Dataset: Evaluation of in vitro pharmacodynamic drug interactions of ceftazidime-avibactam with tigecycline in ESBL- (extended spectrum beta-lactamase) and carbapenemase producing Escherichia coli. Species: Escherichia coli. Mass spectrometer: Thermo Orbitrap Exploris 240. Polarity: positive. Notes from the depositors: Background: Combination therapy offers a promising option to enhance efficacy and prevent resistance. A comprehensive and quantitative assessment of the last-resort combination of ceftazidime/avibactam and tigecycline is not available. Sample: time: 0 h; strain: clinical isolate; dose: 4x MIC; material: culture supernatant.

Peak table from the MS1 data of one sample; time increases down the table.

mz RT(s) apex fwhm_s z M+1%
118.0861 1087 4.3e6 11 - -
104.0705 1088 1.8e6 5 - -
76.0392 1088 6.7e5 6 - -
118.0861 1089 4.0e6 4 - -
150.0582 1090 3.2e6 38 - -
130.0861 1090 9.1e5 6 - -
100.0756 1090 8.3e5 8 - -
133.0316 1090 6.7e5 6 - -
90.0548 1091 3.9e6 16 - -
86.0963 1093 4.6e6 17 - -
120.0654 1095 3.1e6 15 - -
100.0756 1096 8.7e5 16 - -
72.0807 1097 2.6e6 14 - -
147.1127 1100 1.2e6 19 - -
74.0599 1100 9.4e5 9 - -
76.0392 1100 7.7e5 18 - -
106.0498 1102 1.3e6 6 - -
90.0548 1105 3.9e6 5 - -
120.0654 1105 3.1e6 16 - -
106.0498 1105 1.4e6 6 - -
118.0861 1107 3.9e6 6 - -
106.0498 1109 1.3e6 6 - -
147.1127 1109 1.2e6 5 - -
76.0392 1109 8.0e5 11 - -
70.0650 1110 3.3e6 8 - -
72.0807 1110 2.6e6 11 - -
104.0705 1110 1.6e6 18 - -
74.0599 1110 9.5e5 10 - -
86.0964 1112 4.2e6 6 - -
147.1127 1114 1.1e6 11 - -
106.0498 1116 1.3e6 7 - -
74.0599 1117 9.4e5 7 - -
130.0861 1117 9.1e5 45 - -
90.0548 1118 4.0e6 7 - -
72.0806 1118 2.6e6 4 - -
70.0650 1119 3.7e6 17 - -
102.0548 1119 8.0e5 29 - -
150.0582 1120 3.1e6 18 - -
76.0392 1121 8.5e5 6 - -
72.0807 1123 2.5e6 10 - -
90.0548 1124 3.9e6 14 - -
118.0861 1127 3.8e6 9 - -
120.0654 1127 3.1e6 17 - -
86.0963 1129 4.1e6 8 - -
106.0498 1129 1.4e6 13 - -
90.0548 1130 3.5e6 9 - -
70.0650 1130 3.5e6 8 - -
106.0498 1131 1.4e6 3 - -
72.0806 1134 2.4e6 9 - -
76.0392 1136 8.2e5 6 - -
130.0497 1136 7.7e5 36 - -
118.0861 1136 3.8e6 15 - -
104.0705 1136 1.5e6 14 - -
150.0582 1138 3.0e6 9 - -
147.1127 1138 1.1e6 13 - -
100.0756 1139 8.2e5 48 - -
60.0443 1143 8.2e5 15 - -
90.0549 1144 3.7e6 7 - -
72.0806 1144 2.4e6 12 - -
74.0599 1144 9.9e5 19 - -
86.0963 1145 3.9e6 8 - -
150.0581 1145 3.1e6 6 - -
106.0498 1145 1.4e6 9 - -
76.0392 1145 8.1e5 8 - -
90.0548 1146 3.7e6 11 - -
104.0705 1147 1.4e6 6 - -
60.0443 1148 8.5e5 8 - -
118.0861 1149 3.6e6 5 - -
76.0392 1149 8.5e5 16 - -
104.0705 1151 1.5e6 8 - -
72.0807 1152 2.4e6 12 - -
131.1178 1152 6.2e5 369 - -
90.0548 1154 3.8e6 12 - -
86.0963 1155 3.8e6 12 - -
60.0443 1155 8.6e5 5 - -
150.0582 1156 3.1e6 10 - -
86.0963 1157 3.7e6 3 - -
74.0599 1159 9.1e5 9 - -
86.0963 1160 4.1e6 7 - -
118.0861 1160 3.7e6 5 - -
150.0582 1160 3.1e6 12 - -
60.0443 1160 8.9e5 6 - -
102.0548 1160 7.7e5 51 - -
158.1174 1161 6.6e5 55 - -
60.0443 1163 8.2e5 6 - -
74.0599 1165 9.5e5 4 - -
118.0861 1166 3.7e6 13 - -
120.0654 1166 3.1e6 5 - -
76.0392 1166 8.8e5 16 - -
72.0807 1167 2.4e6 10 - -
104.0705 1167 1.5e6 18 - -
133.0316 1167 7.2e5 57 - -
74.0599 1168 9.3e5 8 - -
86.0963 1170 3.9e6 7 - -
130.0497 1170 9.9e5 43 - -
90.0548 1171 3.5e6 9 - -
150.0581 1171 2.9e6 3 - -
133.0316 1171 6.0e5 23 - -
72.0806 1172 2.3e6 6 - -
150.0581 1173 2.9e6 7 - -
106.0497 1174 1.3e6 12 - -
72.0806 1180 2.3e6 7 - -
106.0497 1180 1.3e6 4 - -
76.0392 1181 8.6e5 13 - -
74.0599 1182 9.3e5 10 - -
118.0861 1183 3.6e6 18 - -
72.0806 1183 2.3e6 8 - -
60.0443 1183 1.0e6 19 - -
150.0581 1183 3.0e6 6 - -
86.0963 1184 3.7e6 11 - -
104.0705 1184 1.4e6 12 - -
132.1017 1185 7.6e6 5 - -
74.0599 1185 9.3e5 5 - -
158.1174 1185 6.4e5 18 - -
72.0806 1192 2.2e6 6 - -
74.0599 1192 9.3e5 7 - -
90.0548 1193 3.3e6 3 - -
76.0391 1193 8.2e5 5 - -
